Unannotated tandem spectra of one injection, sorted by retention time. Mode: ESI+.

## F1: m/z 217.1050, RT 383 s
112.987 / 8% | 128.976 / 8% | 131.000 / 7% | 143.973 / 9% | 149.014 / 16% | 161.056 / 12% | 167.023 / 9% | 174.957 / 10% | 180.073 / 11% | 184.126 / 10% | 195.024 / 16% | 196.087 / 7% | 203.111 / 8% | 217.106 / 100%

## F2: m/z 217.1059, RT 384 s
77.006 / 12% | 137.016 / 8% | 157.031 / 6% | 166.981 / 6% | 167.022 / 11% | 193.136 / 13% | 193.989 / 9% | 195.017 / 7% | 197.050 / 7% | 199.186 / 9% | 213.038 / 7% | 217.105 / 100%

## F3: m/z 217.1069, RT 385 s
149.011 / 19% | 151.937 / 11% | 155.086 / 8% | 165.011 / 8% | 168.082 / 14% | 177.095 / 9% | 178.009 / 7% | 191.172 / 15% | 193.122 / 10% | 195.016 / 14% | 212.009 / 8% | 214.921 / 4% | 217.106 / 100%

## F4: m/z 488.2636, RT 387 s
110.882 / 4% | 111.041 / 7% | 119.086 / 90% | 120.088 / 14% | 129.060 / 6% | 135.081 / 40% | 147.063 / 8% | 281.141 / 13% | 415.214 / 100% | 416.211 / 10% | 417.221 / 8% | 434.183 / 5% | 441.990 / 5% | 451.209 / 5%

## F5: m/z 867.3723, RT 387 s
437.191 / 4% | 453.169 / 100% | 454.174 / 28% | 455.171 / 15% | 603.538 / 3%

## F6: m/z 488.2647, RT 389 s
111.044 / 6% | 119.085 / 100% | 129.053 / 7% | 135.080 / 30% | 281.140 / 24% | 337.205 / 8% | 390.714 / 8% | 392.105 / 7% | 415.213 / 88% | 416.212 / 27% | 417.205 / 7% | 417.238 / 8% | 469.512 / 8% | 488.263 / 11%

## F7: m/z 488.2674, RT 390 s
119.085 / 100% | 120.089 / 7% | 121.103 / 4% | 133.063 / 8% | 135.083 / 9% | 281.140 / 17% | 337.251 / 4% | 346.113 / 4% | 350.974 / 4% | 356.943 / 4% | 415.213 / 97% | 416.214 / 20% | 417.223 / 6% | 488.268 / 12%

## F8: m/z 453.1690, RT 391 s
154.039 / 9% | 202.122 / 11% | 203.172 / 11% | 213.080 / 8% | 243.134 / 10% | 305.160 / 11% | 324.061 / 10% | 337.206 / 13% | 339.219 / 8% | 385.198 / 9% | 386.675 / 8% | 410.974 / 8% | 426.020 / 10% | 453.172 / 100%

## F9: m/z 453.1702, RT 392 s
206.091 / 10% | 217.993 / 8% | 243.054 / 9% | 245.953 / 8% | 266.956 / 7% | 304.148 / 8% | 364.097 / 10% | 381.002 / 9% | 388.979 / 10% | 400.142 / 9% | 405.224 / 15% | 415.271 / 9% | 446.918 / 9% | 453.168 / 100%

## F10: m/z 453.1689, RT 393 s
206.960 / 9% | 215.129 / 7% | 252.082 / 6% | 272.936 / 7% | 272.978 / 6% | 301.067 / 10% | 317.176 / 6% | 320.101 / 8% | 339.233 / 8% | 352.974 / 8% | 388.980 / 6% | 405.740 / 8% | 415.008 / 8% | 453.174 / 100%

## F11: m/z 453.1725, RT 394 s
162.088 / 9% | 191.975 / 10% | 213.088 / 11% | 226.025 / 10% | 260.102 / 10% | 285.174 / 13% | 315.045 / 10% | 339.990 / 9% | 357.929 / 9% | 401.038 / 9% | 407.046 / 9% | 414.262 / 10% | 415.219 / 10% | 453.169 / 100%

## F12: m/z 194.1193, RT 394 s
89.062 / 7% | 98.989 / 7% | 121.103 / 7% | 131.003 / 5% | 133.089 / 6% | 135.043 / 22% | 149.065 / 10% | 164.983 / 5% | 170.202 / 10% | 170.954 / 4% | 175.061 / 8% | 179.093 / 7% | 185.014 / 10% | 194.120 / 100%

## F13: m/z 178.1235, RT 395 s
91.056 / 16% | 95.009 / 11% | 119.050 / 20% | 120.049 / 9% | 131.001 / 15% | 131.867 / 12% | 142.115 / 8% | 149.013 / 5% | 150.005 / 9% | 167.021 / 19% | 178.125 / 100%

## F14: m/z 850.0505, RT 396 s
437.119 / 9% | 437.191 / 53% | 438.199 / 19% | 439.203 / 14% | 451.956 / 17% | 563.971 / 10% | 619.429 / 9% | 675.984 / 20% | 676.984 / 16% | 695.981 / 9% | 786.561 / 10% | 807.994 / 100% | 809.004 / 29% | 850.039 / 44%

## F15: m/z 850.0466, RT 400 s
120.081 / 13% | 161.006 / 12% | 209.055 / 14% | 389.148 / 13% | 403.917 / 14% | 437.207 / 15% | 492.212 / 12% | 587.270 / 12% | 635.975 / 15% | 675.973 / 18% | 806.489 / 16% | 807.852 / 15% | 808.000 / 100% | 850.035 / 77%

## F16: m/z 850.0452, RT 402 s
161.018 / 9% | 186.097 / 11% | 299.927 / 10% | 337.207 / 10% | 360.985 / 11% | 453.066 / 9% | 506.265 / 11% | 524.170 / 14% | 656.002 / 10% | 675.974 / 36% | 808.010 / 100% | 809.007 / 42% | 810.006 / 10% | 850.050 / 58%

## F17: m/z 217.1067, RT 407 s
130.995 / 3% | 135.001 / 7% | 163.022 / 4% | 174.961 / 7% | 176.913 / 6% | 177.008 / 12% | 193.134 / 6% | 195.017 / 14% | 196.146 / 5% | 203.027 / 6% | 207.107 / 6% | 213.009 / 5% | 215.094 / 6% | 217.106 / 100%

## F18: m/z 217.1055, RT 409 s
128.990 / 36% | 146.013 / 46% | 149.008 / 26% | 152.977 / 36% | 166.988 / 57% | 167.025 / 43% | 179.059 / 54% | 192.933 / 46% | 194.982 / 29% | 195.027 / 100% | 203.022 / 52%

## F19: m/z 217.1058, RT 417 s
81.032 / 9% | 98.977 / 8% | 115.999 / 11% | 131.003 / 10% | 133.968 / 9% | 135.931 / 6% | 137.840 / 4% | 160.086 / 11% | 177.009 / 8% | 186.142 / 11% | 197.074 / 8% | 197.127 / 8% | 217.108 / 100%

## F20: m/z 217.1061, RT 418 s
112.028 / 58% | 112.992 / 49% | 131.000 / 91% | 149.014 / 100% | 151.021 / 42% | 151.977 / 60% | 177.005 / 44% | 184.017 / 55% | 186.122 / 80% | 191.990 / 40% | 195.026 / 64% | 201.848 / 69% | 205.073 / 69% | 211.011 / 51%

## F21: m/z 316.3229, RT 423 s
183.034 / 8% | 207.122 / 11% | 216.014 / 9% | 269.079 / 9% | 271.104 / 8% | 276.940 / 8% | 277.100 / 8% | 289.096 / 10% | 298.252 / 9% | 298.306 / 13% | 310.126 / 12% | 313.108 / 10% | 314.299 / 10% | 316.323 / 100%

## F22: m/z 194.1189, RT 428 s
77.936 / 10% | 107.053 / 8% | 112.989 / 8% | 125.109 / 9% | 133.088 / 15% | 134.063 / 7% | 135.044 / 15% | 149.009 / 11% | 157.017 / 6% | 170.963 / 8% | 171.922 / 6% | 184.985 / 13% | 185.021 / 7% | 194.120 / 100%

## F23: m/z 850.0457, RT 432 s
175.987 / 15% | 245.002 / 7% | 322.069 / 8% | 543.952 / 9% | 583.972 / 8% | 655.979 / 13% | 674.504 / 8% | 675.980 / 7% | 686.081 / 8% | 807.916 / 8% | 807.995 / 100% | 809.004 / 36% | 810.020 / 10% | 850.049 / 47%

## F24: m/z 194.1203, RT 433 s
89.058 / 12% | 105.988 / 6% | 134.877 / 5% | 135.045 / 17% | 149.002 / 7% | 151.973 / 5% | 152.950 / 7% | 168.952 / 6% | 174.943 / 7% | 174.983 / 5% | 177.010 / 5% | 185.031 / 6% | 187.986 / 6% | 194.119 / 100%

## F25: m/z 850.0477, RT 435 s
175.036 / 8% | 213.168 / 8% | 315.177 / 6% | 339.943 / 7% | 643.912 / 6% | 675.979 / 10% | 676.984 / 6% | 720.452 / 6% | 745.188 / 7% | 807.926 / 8% | 807.996 / 100% | 808.995 / 22% | 810.001 / 6% | 850.045 / 53%

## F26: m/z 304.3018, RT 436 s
91.053 / 16% | 115.040 / 14% | 160.115 / 9% | 163.026 / 13% | 169.019 / 12% | 171.988 / 15% | 202.040 / 10% | 213.246 / 11% | 231.006 / 12% | 245.136 / 9% | 247.082 / 10% | 248.107 / 12% | 271.122 / 26% | 304.303 / 100%

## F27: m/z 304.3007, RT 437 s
91.050 / 10% | 123.118 / 10% | 199.156 / 7% | 211.064 / 10% | 216.091 / 8% | 216.965 / 9% | 219.001 / 7% | 243.214 / 12% | 248.981 / 9% | 275.132 / 15% | 284.961 / 7% | 290.897 / 9% | 302.304 / 13% | 304.305 / 100%

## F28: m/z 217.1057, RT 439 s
116.991 / 5% | 131.001 / 11% | 134.956 / 3% | 151.939 / 3% | 161.117 / 3% | 163.113 / 4% | 177.012 / 8% | 180.985 / 3% | 184.959 / 5% | 194.117 / 3% | 205.137 / 6% | 208.114 / 4% | 213.126 / 4% | 217.105 / 100%

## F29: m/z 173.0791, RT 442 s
100.075 / 7% | 130.062 / 5% | 131.928 / 8% | 132.936 / 11% | 149.942 / 3% | 150.017 / 14% | 151.974 / 5% | 173.080 / 100%

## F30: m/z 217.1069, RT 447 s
125.090 / 11% | 133.053 / 8% | 149.005 / 12% | 175.032 / 5% | 177.005 / 24% | 195.015 / 7% | 213.003 / 13% | 217.104 / 100%

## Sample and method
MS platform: maXis
Study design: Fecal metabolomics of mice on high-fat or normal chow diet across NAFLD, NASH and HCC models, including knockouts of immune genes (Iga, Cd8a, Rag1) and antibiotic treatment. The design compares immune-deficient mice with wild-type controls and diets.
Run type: blank
Method: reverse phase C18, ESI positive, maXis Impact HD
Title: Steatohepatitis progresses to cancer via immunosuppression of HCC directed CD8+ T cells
